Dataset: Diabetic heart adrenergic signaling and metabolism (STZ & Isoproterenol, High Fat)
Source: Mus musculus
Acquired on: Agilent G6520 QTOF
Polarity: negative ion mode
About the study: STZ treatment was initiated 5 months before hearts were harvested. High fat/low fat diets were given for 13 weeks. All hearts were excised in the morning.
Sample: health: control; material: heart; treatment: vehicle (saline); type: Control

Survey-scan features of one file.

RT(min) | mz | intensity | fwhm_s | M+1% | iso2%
2.27 | 124.003 | 2.8e3 | 14 | - | -
2.27 | 1112.960 | 1.9e3 | 16 | 25 | -
2.27 | 120.035 | 1.7e3 | 16 | - | -
2.27 | 757.532 | 1.6e3 | 14 | - | -
2.27 | 938.970 | 1.2e3 | 21 | - | -
2.27 | 438.245 | 1.0e3 | 7 | - | -
2.27 | 824.955 | 8.6e2 | 6 | - | -
2.28 | 136.887 | 2.8e3 | 12 | - | -
2.28 | 737.322 | 1.0e3 | 13 | 65 | -
2.28 | 613.885 | 9.9e2 | 14 | - | -
2.28 | 824.966 | 8.9e2 | 10 | - | -
2.28 | 314.076 | 8.7e2 | 11 | - | -
2.28 | 475.344 | 7.9e2 | 5 | - | -
2.30 | 136.888 | 2.9e3 | 15 | - | -
2.30 | 1159.965 | 1.9e3 | 16 | - | -
2.30 | 515.137 | 1.5e3 | 9 | 53 | -
2.30 | 1009.982 | 1.4e3 | 17 | 29 | -
2.30 | 735.543 | 1.1e3 | 13 | - | -
2.30 | 737.546 | 1.1e3 | 15 | 51 | -
2.30 | 665.492 | 1.1e3 | 15 | - | -
2.30 | 696.581 | 1.0e3 | 14 | - | -
2.30 | 675.469 | 9.5e2 | 5 | - | -
2.30 | 756.532 | 9.2e2 | 12 | - | -
2.30 | 889.942 | 7.9e2 | 13 | - | -
2.30 | 129.025 | 7.8e2 | 7 | - | -
2.32 | 753.537 | 2.4e3 | 15 | 62 | -
2.32 | 991.928 | 2.4e3 | 17 | - | -
2.32 | 751.551 | 1.9e3 | 16 | - | -
2.32 | 135.890 | 1.1e3 | 6 | - | -
2.32 | 877.928 | 9.9e2 | 15 | - | -
2.32 | 521.263 | 9.4e2 | 6 | - | -
2.32 | 739.567 | 9.3e2 | 12 | - | -
2.32 | 717.532 | 9.2e2 | 5 | - | -
2.32 | 745.907 | 9.1e2 | 16 | - | -
2.33 | 841.947 | 3.7e3 | 18 | - | -
2.33 | 661.486 | 3.0e3 | 8 | 49 | 59
2.33 | 635.193 | 2.7e3 | 16 | 52 | 64
2.33 | 711.547 | 2.6e3 | 12 | 61 | -
2.33 | 646.571 | 1.6e3 | 6 | - | -
2.33 | 383.056 | 1.1e3 | 4 | - | -
